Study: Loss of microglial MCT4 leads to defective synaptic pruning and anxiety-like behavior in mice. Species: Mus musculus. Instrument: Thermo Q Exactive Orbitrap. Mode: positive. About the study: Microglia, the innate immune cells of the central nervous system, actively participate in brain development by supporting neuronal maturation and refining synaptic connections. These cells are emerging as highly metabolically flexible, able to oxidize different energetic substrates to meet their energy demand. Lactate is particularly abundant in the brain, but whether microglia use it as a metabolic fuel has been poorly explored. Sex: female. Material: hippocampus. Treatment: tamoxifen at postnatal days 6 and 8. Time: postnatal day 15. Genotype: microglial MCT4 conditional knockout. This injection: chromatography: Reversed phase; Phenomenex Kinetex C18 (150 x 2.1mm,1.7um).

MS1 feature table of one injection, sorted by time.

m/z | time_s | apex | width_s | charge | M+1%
456.878 | 228 | 1.4e5 | 2 | - | -
83.517 | 229 | 3.2e5 | 3 | - | -
284.422 | 229 | 1.9e5 | 2 | - | -
103.034 | 229 | 1.7e5 | 3 | - | -
419.250 | 229 | 7.1e5 | 4 | 2 | 61
72.937 | 229 | 6.7e5 | 3 | - | -
139.963 | 229 | 6.6e5 | 4 | - | -
190.979 | 229 | 6.3e5 | 4 | - | -
415.261 | 229 | 6.0e5 | 3 | 2 | 38
100.011 | 229 | 5.8e5 | 9 | - | -
431.756 | 229 | 5.7e5 | 4 | - | -
115.016 | 229 | 5.3e5 | 3 | - | -
410.762 | 229 | 5.1e5 | 3 | 2 | 75
193.504 | 229 | 4.9e5 | 3 | - | -
124.957 | 229 | 4.6e5 | 6 | - | -
175.501 | 229 | 4.4e5 | 4 | - | -
163.491 | 229 | 4.1e5 | 4 | - | -
189.490 | 229 | 3.6e5 | 3 | - | -
67.996 | 229 | 2.9e5 | 4 | - | -
106.029 | 229 | 2.7e5 | 4 | - | -
95.060 | 229 | 2.6e5 | 7 | - | -
104.532 | 229 | 2.6e5 | 4 | - | -
191.015 | 229 | 2.5e5 | 3 | - | -
544.339 | 229 | 2.0e5 | 2 | - | -
296.971 | 229 | 2.0e5 | 5 | - | -
225.454 | 229 | 1.9e5 | 3 | - | -
93.504 | 229 | 1.5e5 | 4 | - | -
194.975 | 229 | 1.5e5 | 6 | - | -
207.502 | 229 | 1.3e5 | 4 | - | -
165.983 | 229 | 7.3e5 | 9 | - | -
175.492 | 229 | 6.4e5 | 4 | - | -
150.996 | 229 | 5.5e5 | 9 | - | -
140.951 | 229 | 5.1e5 | 8 | - | -
200.013 | 229 | 5.0e5 | 5 | - | -
90.005 | 229 | 4.9e5 | 6 | - | -
188.979 | 229 | 4.0e5 | 5 | - | -
394.242 | 229 | 3.9e5 | 4 | - | -
385.754 | 229 | 3.6e5 | 4 | - | -
420.763 | 229 | 3.4e5 | 4 | - | -
316.891 | 229 | 3.4e5 | 3 | - | -
134.530 | 229 | 3.3e5 | 4 | - | -
160.984 | 229 | 3.0e5 | 7 | - | -
290.610 | 229 | 2.8e5 | 4 | - | -
140.015 | 229 | 2.8e5 | 3 | - | -
341.924 | 229 | 2.8e5 | 5 | - | -
422.761 | 229 | 2.8e5 | 2 | - | -
423.769 | 229 | 2.6e5 | 3 | - | -
174.001 | 229 | 2.5e5 | 5 | - | -
142.991 | 229 | 2.4e5 | 3 | - | -
421.771 | 229 | 2.3e5 | 3 | - | -
166.004 | 229 | 2.1e5 | 5 | - | -
115.964 | 230 | 5.6e5 | 9 | - | -
299.633 | 230 | 4.7e5 | 3 | 2 | 62
133.993 | 230 | 3.4e5 | 8 | - | -
84.960 | 230 | 3.3e5 | 7 | - | -
173.960 | 230 | 2.8e5 | 4 | - | -
167.506 | 230 | 1.6e5 | 2 | - | -
524.371 | 230 | 1.2e5 | 3 | - | -
185.023 | 230 | 5.7e5 | 4 | - | -
119.523 | 230 | 5.2e5 | 4 | - | -
137.038 | 230 | 4.2e5 | 3 | - | -
119.014 | 230 | 2.8e5 | 14 | - | -
291.647 | 230 | 2.7e5 | 2 | - | -
117.028 | 230 | 2.6e5 | 3 | - | -
192.977 | 230 | 2.5e5 | 4 | - | -
157.029 | 230 | 2.0e5 | 5 | - | -
126.006 | 230 | 2.0e5 | 4 | - | -
103.532 | 230 | 1.8e5 | 5 | - | -
116.107 | 230 | 1.7e5 | 4 | - | -
221.994 | 230 | 1.6e5 | 6 | - | -
100.932 | 230 | 1.5e5 | 5 | - | -
320.884 | 230 | 6.9e5 | 5 | - | -
77.999 | 230 | 6.2e5 | 5 | - | -
302.914 | 230 | 5.3e5 | 4 | - | -
168.999 | 230 | 3.8e5 | 7 | - | -
237.020 | 230 | 3.6e5 | 4 | - | -
131.553 | 230 | 2.7e5 | 6 | - | -
275.938 | 230 | 2.5e5 | 7 | - | -
277.860 | 230 | 2.2e5 | 3 | - | -
111.537 | 230 | 2.1e5 | 5 | - | -
162.472 | 230 | 2.0e5 | 4 | - | -
354.932 | 230 | 1.7e5 | 7 | - | -
106.046 | 230 | 1.4e5 | 4 | - | -
395.796 | 230 | 1.2e5 | 3 | - | -
170.961 | 231 | 5.2e5 | 5 | - | -
131.930 | 231 | 5.2e5 | 5 | - | -
211.988 | 231 | 5.1e5 | 5 | - | -
247.943 | 231 | 4.9e5 | 8 | - | -
192.022 | 231 | 4.1e5 | 9 | - | -
161.495 | 231 | 4.0e5 | 3 | - | -
123.545 | 231 | 4.0e5 | 4 | - | -
217.979 | 231 | 2.9e5 | 4 | - | -
224.988 | 231 | 2.3e5 | 9 | - | -
308.858 | 231 | 2.2e5 | 3 | - | -
310.855 | 231 | 1.9e5 | 4 | - | -
133.927 | 231 | 1.7e5 | 5 | - | -
103.034 | 231 | 1.6e5 | 5 | - | -
496.339 | 231 | 1.6e5 | 5 | - | -
176.953 | 231 | 1.2e5 | 4 | - | -
80.049 | 231 | 1.1e5 | 5 | - | -
139.013 | 231 | 2.2e5 | 5 | - | -
190.967 | 231 | 1.5e5 | 3 | - | -
200.018 | 231 | 1.0e5 | 2 | - | -
154.999 | 232 | 4.8e5 | 6 | - | -
98.995 | 232 | 2.2e5 | 8 | - | -
139.024 | 232 | 1.9e5 | 4 | - | -
282.131 | 232 | 1.9e5 | 2 | - | -
148.061 | 232 | 1.6e5 | 11 | - | -
131.024 | 232 | 1.5e5 | 3 | - | -
127.045 | 232 | 1.3e5 | 7 | - | -
89.003 | 232 | 1.3e5 | 2 | - | -
303.646 | 232 | 1.2e5 | 2 | - | -
112.955 | 232 | 1.2e5 | 3 | - | -
134.045 | 232 | 9.2e4 | 5 | - | -
174.957 | 232 | 2.3e5 | 5 | - | -
468.308 | 232 | 1.8e5 | 2 | - | -
175.955 | 232 | 1.8e5 | 3 | - | -
165.994 | 232 | 1.5e5 | 16 | - | -
225.987 | 232 | 1.5e5 | 2 | - | -
154.967 | 232 | 1.4e5 | 3 | - | -
156.984 | 232 | 1.2e5 | 6 | - | -
99.514 | 232 | 8.4e4 | 2 | - | -
198.011 | 232 | 1.6e5 | 8 | - | -
193.989 | 233 | 2.2e5 | 11 | - | -
82.019 | 233 | 1.8e5 | 4 | - | -
778.555 | 233 | 1.4e5 | 4 | - | -
125.038 | 233 | 1.1e5 | 12 | - | -
249.939 | 233 | 1.0e5 | 3 | - | -
156.997 | 233 | 7.9e4 | 4 | - | -
91.505 | 233 | 6.6e5 | 3 | - | -
81.045 | 233 | 2.9e5 | 8 | - | -
82.022 | 233 | 5.5e5 | 1 | - | -
77.999 | 233 | 5.1e5 | 14 | - | -
124.059 | 233 | 7.8e4 | 3 | - | -
69.495 | 234 | 1.5e5 | 3 | - | -
109.988 | 234 | 1.4e5 | 6 | - | -
159.006 | 234 | 1.4e5 | 10 | - | -
230.962 | 234 | 1.3e5 | 3 | - | -
79.018 | 234 | 1.1e5 | 3 | - | -
192.062 | 234 | 1.0e5 | 2 | - | -
310.948 | 234 | 9.5e4 | 4 | - | -
125.964 | 234 | 9.1e4 | 35 | - | -
159.990 | 234 | 8.0e4 | 10 | - | -
91.505 | 235 | 4.9e5 | 2 | - | -
133.033 | 235 | 2.6e5 | 7 | - | -
130.492 | 235 | 1.5e5 | 9 | - | -
184.485 | 235 | 1.1e5 | 3 | - | -
154.975 | 235 | 9.4e4 | 3 | - | -
108.524 | 235 | 7.6e4 | 2 | - | -
99.514 | 235 | 6.8e4 | 2 | - | -
113.519 | 235 | 6.6e4 | 2 | - | -
109.516 | 235 | 8.5e4 | 3 | - | -
212.974 | 236 | 9.2e4 | 3 | - | -
156.508 | 237 | 1.7e5 | 8 | - | -
113.959 | 237 | 1.4e5 | 6 | - | -
122.552 | 237 | 1.2e5 | 3 | - | -
189.489 | 237 | 1.1e5 | 4 | - | -
145.035 | 237 | 4.7e5 | 19 | - | -
96.961 | 237 | 4.0e5 | 9 | - | -
91.505 | 237 | 3.9e5 | 6 | - | -
212.012 | 237 | 3.8e5 | 6 | - | -
72.937 | 237 | 3.6e5 | 8 | - | -
119.523 | 237 | 2.9e5 | 4 | - | -
182.979 | 237 | 2.4e5 | 5 | - | -
155.001 | 237 | 2.2e5 | 2 | - | -
102.066 | 237 | 1.8e5 | 8 | - | -
89.002 | 237 | 1.5e5 | 2 | - | -
325.921 | 237 | 1.3e5 | 11 | - | -
122.964 | 237 | 1.3e5 | 6 | - | -
313.946 | 237 | 1.1e5 | 2 | - | -
69.495 | 237 | 1.1e5 | 3 | - | -
109.925 | 237 | 8.0e4 | 9 | - | -
151.006 | 238 | 3.7e5 | 10 | - | -
355.876 | 238 | 1.3e5 | 5 | - | -
85.067 | 238 | 1.3e5 | 9 | - | -
458.873 | 238 | 7.2e4 | 3 | - | -
199.000 | 238 | 6.2e4 | 2 | - | -
130.050 | 238 | 6.2e4 | 3 | - | -
242.022 | 238 | 1.1e5 | 4 | - | -
341.924 | 238 | 1.0e5 | 4 | - | -
80.049 | 238 | 9.9e4 | 6 | - | -
110.036 | 238 | 8.3e4 | 8 | - | -
188.979 | 238 | 7.9e4 | 6 | - | -
132.035 | 238 | 3.6e5 | 5 | - | -
154.486 | 238 | 4.3e5 | 4 | - | -
82.022 | 238 | 4.0e5 | 2 | - | -
91.028 | 238 | 3.1e5 | 14 | - | -
339.904 | 238 | 1.2e5 | 5 | - | -
142.027 | 238 | 1.2e5 | 13 | - | -
221.017 | 238 | 1.1e5 | 5 | - | -
112.520 | 239 | 4.3e5 | 4 | - | -
194.118 | 239 | 2.0e5 | 5 | - | -
294.000 | 239 | 1.3e5 | 6 | - | -
103.034 | 239 | 1.1e5 | 4 | - | -
296.971 | 239 | 9.4e4 | 5 | - | -
184.485 | 239 | 8.2e4 | 10 | - | -
124.059 | 239 | 1.4e5 | 4 | - | -
155.012 | 239 | 1.2e5 | 4 | - | -
107.518 | 239 | 1.1e5 | 14 | - | -
201.991 | 239 | 8.8e4 | 15 | - | -
124.041 | 239 | 8.8e4 | 4 | - | -
291.998 | 239 | 8.0e4 | 3 | - | -
243.017 | 239 | 1.1e5 | 5 | - | -
247.965 | 239 | 1.1e5 | 13 | - | -
113.959 | 240 | 1.7e5 | 5 | - | -
348.071 | 240 | 1.5e5 | 6 | - | -
155.003 | 240 | 1.1e5 | 3 | - | -
230.962 | 240 | 9.7e4 | 5 | - | -
94.065 | 240 | 8.9e4 | 4 | - | -
132.004 | 240 | 8.8e4 | 5 | - | -
156.984 | 240 | 7.5e4 | 4 | - | -
198.011 | 240 | 6.3e4 | 9 | - | -
313.946 | 240 | 6.1e4 | 2 | - | -
154.984 | 240 | 7.2e5 | 5 | - | -
275.960 | 240 | 2.1e5 | 14 | - | -
168.010 | 240 | 1.0e5 | 4 | - | -
200.985 | 240 | 9.9e4 | 10 | - | -
126.537 | 240 | 8.6e4 | 5 | - | -
150.056 | 240 | 8.1e4 | 2 | - | -
185.989 | 240 | 6.6e4 | 2 | - | -
147.984 | 240 | 6.4e4 | 2 | - | -
166.983 | 240 | 6.2e4 | 4 | - | -
261.465 | 240 | 7.8e4 | 2 | - | -
235.031 | 241 | 7.7e4 | 5 | - | -
136.062 | 241 | 5.6e4 | 3 | - | -
91.006 | 241 | 2.5e5 | 2 | - | -
111.537 | 241 | 1.7e5 | 7 | - | -
122.542 | 241 | 1.0e5 | 3 | - | -
183.982 | 241 | 7.9e4 | 4 | - | -
116.071 | 241 | 5.3e4 | 3 | - | -
102.030 | 241 | 4.0e5 | 6 | - | -
82.022 | 241 | 3.9e5 | 3 | - | -
112.021 | 241 | 2.5e5 | 3 | - | -
124.041 | 241 | 8.8e4 | 2 | - | -
171.518 | 241 | 6.1e4 | 4 | - | -
115.964 | 242 | 3.9e5 | 2 | - | -
127.972 | 242 | 7.5e4 | 5 | - | -
89.002 | 242 | 1.2e5 | 5 | - | -
154.971 | 242 | 5.9e4 | 2 | - | -
115.964 | 243 | 3.4e5 | 1 | - | -
123.551 | 243 | 8.3e4 | 3 | - | -
182.018 | 243 | 6.1e4 | 3 | - | -
96.961 | 244 | 3.1e5 | 4 | - | -
110.032 | 244 | 1.7e5 | 2 | - | -
182.994 | 244 | 1.5e5 | 7 | - | -
179.991 | 244 | 1.2e5 | 13 | - | -
126.990 | 244 | 1.1e5 | 3 | - | -
355.876 | 244 | 8.8e4 | 5 | - | -
141.994 | 244 | 8.1e4 | 6 | - | -
208.971 | 244 | 6.5e4 | 7 | - | -
141.051 | 244 | 5.5e4 | 4 | - | -
82.022 | 244 | 3.7e5 | 2 | - | -
130.509 | 244 | 2.8e5 | 16 | - | -
119.037 | 244 | 1.7e5 | 5 | - | -
299.913 | 244 | 1.6e5 | 11 | - | -
98.509 | 244 | 1.2e5 | 4 | - | -
130.050 | 244 | 7.0e4 | 8 | - | -
191.968 | 244 | 6.0e4 | 3 | - | -
109.989 | 244 | 5.3e4 | 4 | - | -
89.060 | 244 | 5.2e4 | 2 | - | -
214.987 | 244 | 4.9e4 | 4 | - | -
224.996 | 244 | 4.7e4 | 2 | - | -
90.507 | 244 | 6.3e5 | 3 | - | -
138.495 | 244 | 5.7e5 | 11 | - | -
162.998 | 244 | 2.7e5 | 16 | - | -
156.997 | 244 | 4.7e4 | 2 | - | -
174.957 | 244 | 4.6e4 | 5 | - | -
89.506 | 245 | 6.6e5 | 8 | - | -
70.013 | 245 | 3.5e5 | 11 | - | -
91.505 | 245 | 2.5e5 | 2 | - | -
138.991 | 245 | 1.6e5 | 10 | - | -
99.514 | 245 | 8.0e4 | 10 | - | -
231.971 | 245 | 6.0e4 | 17 | - | -
131.011 | 245 | 6.8e4 | 13 | - | -
313.929 | 245 | 6.5e4 | 2 | - | -
172.995 | 245 | 5.0e4 | 3 | - | -
115.964 | 245 | 3.8e5 | 4 | - | -
155.003 | 245 | 1.0e5 | 4 | - | -
73.065 | 245 | 4.4e4 | 4 | - | -
168.484 | 246 | 1.7e5 | 10 | - | -
89.002 | 246 | 6.8e4 | 11 | - | -
125.096 | 246 | 5.4e4 | 5 | - | -
173.956 | 246 | 4.9e4 | 8 | - | -
147.971 | 246 | 2.4e5 | 3 | - | -
132.035 | 246 | 1.8e5 | 3 | - | -
113.960 | 246 | 1.2e5 | 3 | - | -
188.458 | 246 | 1.1e5 | 5 | - | -
155.007 | 246 | 7.5e4 | 6 | - | -
191.978 | 246 | 6.7e4 | 3 | - | -
109.516 | 246 | 5.6e4 | 3 | - | -
114.517 | 246 | 4.4e4 | 2 | - | -
190.993 | 246 | 2.2e5 | 14 | - | -
83.066 | 246 | 9.6e4 | 5 | - | -
183.982 | 246 | 7.0e4 | 17 | - | -
82.519 | 246 | 5.6e4 | 4 | - | -
88.509 | 246 | 6.8e5 | 3 | - | -
140.011 | 246 | 5.6e5 | 20 | - | -
304.892 | 246 | 2.8e5 | 16 | - | -
112.520 | 246 | 2.1e5 | 3 | - | -
91.505 | 246 | 1.8e5 | 12 | - | -
196.039 | 246 | 1.6e5 | 2 | - | -
139.013 | 246 | 1.1e5 | 6 | - | -
76.076 | 246 | 6.5e4 | 5 | - | -
202.016 | 246 | 6.5e4 | 4 | - | -
294.863 | 246 | 5.2e4 | 4 | - | -
166.065 | 246 | 4.6e4 | 4 | - | -
69.495 | 246 | 4.5e4 | 6 | - | -
100.051 | 246 | 4.0e4 | 3 | - | -
90.008 | 247 | 6.9e5 | 11 | - | -
70.013 | 247 | 4.6e5 | 2 | - | -
113.518 | 247 | 1.2e5 | 7 | - | -
107.031 | 247 | 6.0e4 | 3 | - | -
112.037 | 247 | 5.5e4 | 4 | - | -
307.083 | 247 | 5.2e4 | 2 | - | -
72.937 | 247 | 2.2e5 | 2 | - | -
187.960 | 247 | 6.1e4 | 17 | - | -
103.034 | 247 | 5.5e4 | 2 | - | -
102.031 | 247 | 3.2e5 | 3 | - | -
103.955 | 247 | 8.5e4 | 6 | - | -
175.492 | 247 | 7.9e4 | 7 | - | -
236.957 | 247 | 7.9e4 | 15 | - | -
156.976 | 247 | 7.1e4 | 7 | - | -
151.023 | 247 | 7.0e4 | 2 | - | -
142.070 | 247 | 5.7e4 | 3 | - | -
163.991 | 247 | 4.8e4 | 4 | - | -
96.961 | 248 | 3.2e5 | 6 | - | -
197.993 | 248 | 2.9e5 | 13 | - | -
214.004 | 248 | 2.7e5 | 14 | - | -
94.546 | 248 | 2.4e5 | 3 | - | -
112.520 | 248 | 2.2e5 | 2 | - | -
138.991 | 248 | 1.4e5 | 7 | - | -
184.961 | 248 | 1.3e5 | 4 | - | -
217.999 | 248 | 1.3e5 | 7 | - | -
189.980 | 248 | 1.3e5 | 12 | - | -
155.012 | 248 | 1.0e5 | 5 | - | -
169.009 | 248 | 8.3e4 | 1 | - | -
242.983 | 248 | 7.9e4 | 11 | - | -
302.896 | 248 | 7.7e4 | 3 | - | -
123.550 | 248 | 7.6e4 | 5 | - | -
215.983 | 248 | 7.2e4 | 4 | - | -
154.976 | 248 | 7.2e4 | 7 | - | -
208.944 | 248 | 6.9e4 | 22 | - | -
118.065 | 248 | 6.7e4 | 5 | - | -
81.070 | 248 | 4.5e4 | 3 | - | -
132.048 | 248 | 3.7e4 | 3 | - | -
154.984 | 248 | 3.8e5 | 6 | - | -
109.989 | 248 | 8.7e4 | 3 | - | -
70.013 | 249 | 5.7e5 | 3 | - | -
197.013 | 249 | 3.4e4 | 2 | - | -
112.956 | 249 | 6.5e4 | 11 | - | -
202.509 | 249 | 4.3e4 | 3 | - | -
110.016 | 249 | 5.7e5 | 3 | - | -
110.017 | 249 | 5.2e5 | 8 | - | -
129.952 | 249 | 5.5e4 | 18 | - | -
116.107 | 249 | 5.2e4 | 7 | - | -
99.081 | 249 | 4.2e4 | 2 | - | -
73.532 | 250 | 9.8e4 | 11 | - | -
111.023 | 250 | 2.5e5 | 9 | - | -
277.965 | 250 | 2.5e5 | 13 | - | -
112.520 | 250 | 2.1e5 | 4 | - | -
150.014 | 250 | 4.8e4 | 6 | - | -
142.985 | 250 | 3.7e4 | 5 | - | -
68.993 | 250 | 6.9e5 | 7 | - | -
88.076 | 250 | 6.6e5 | 20 | - | -
88.509 | 250 | 6.1e5 | 4 | - | -
169.998 | 250 | 1.7e5 | 9 | - | -
182.994 | 250 | 1.2e5 | 4 | - | -
225.987 | 250 | 1.1e5 | 12 | - | -
303.058 | 250 | 7.4e4 | 12 | - | -
192.056 | 250 | 6.7e4 | 8 | - | -
235.031 | 250 | 5.9e4 | 8 | - | -
225.996 | 250 | 5.2e4 | 6 | - | -
141.994 | 250 | 4.9e4 | 4 | - | -
110.526 | 250 | 4.2e4 | 2 | - | -
120.044 | 250 | 3.9e4 | 3 | - | -
249.970 | 251 | 1.6e5 | 15 | - | -
288.920 | 251 | 1.3e5 | 7 | - | -
260.011 | 251 | 1.2e5 | 12 | - | -
209.970 | 251 | 1.2e5 | 8 | - | -
260.924 | 251 | 8.8e4 | 15 | - | -
137.498 | 251 | 4.9e4 | 4 | - | -
118.065 | 251 | 4.9e4 | 4 | - | -
153.091 | 251 | 4.8e4 | 3 | - | -
230.982 | 251 | 4.4e4 | 3 | - | -
391.284 | 251 | 4.3e4 | 5 | - | -
130.050 | 251 | 3.9e4 | 2 | - | -
170.981 | 251 | 8.9e4 | 18 | - | -
167.005 | 251 | 5.6e4 | 5 | - | -
127.023 | 251 | 5.4e4 | 6 | - | -
221.994 | 251 | 4.6e4 | 4 | - | -
303.884 | 251 | 4.6e4 | 5 | - | -
536.165 | 251 | 4.5e4 | 3 | - | -
70.013 | 251 | 4.9e5 | 1 | - | -
236.939 | 251 | 3.9e5 | 20 | - | -
82.022 | 251 | 3.3e5 | 18 | - | -
238.928 | 251 | 1.4e5 | 18 | - | -
172.997 | 251 | 9.5e4 | 11 | - | -
117.935 | 251 | 7.1e4 | 12 | - | -
279.954 | 251 | 5.7e4 | 8 | - | -
251.959 | 251 | 5.4e4 | 5 | - | -
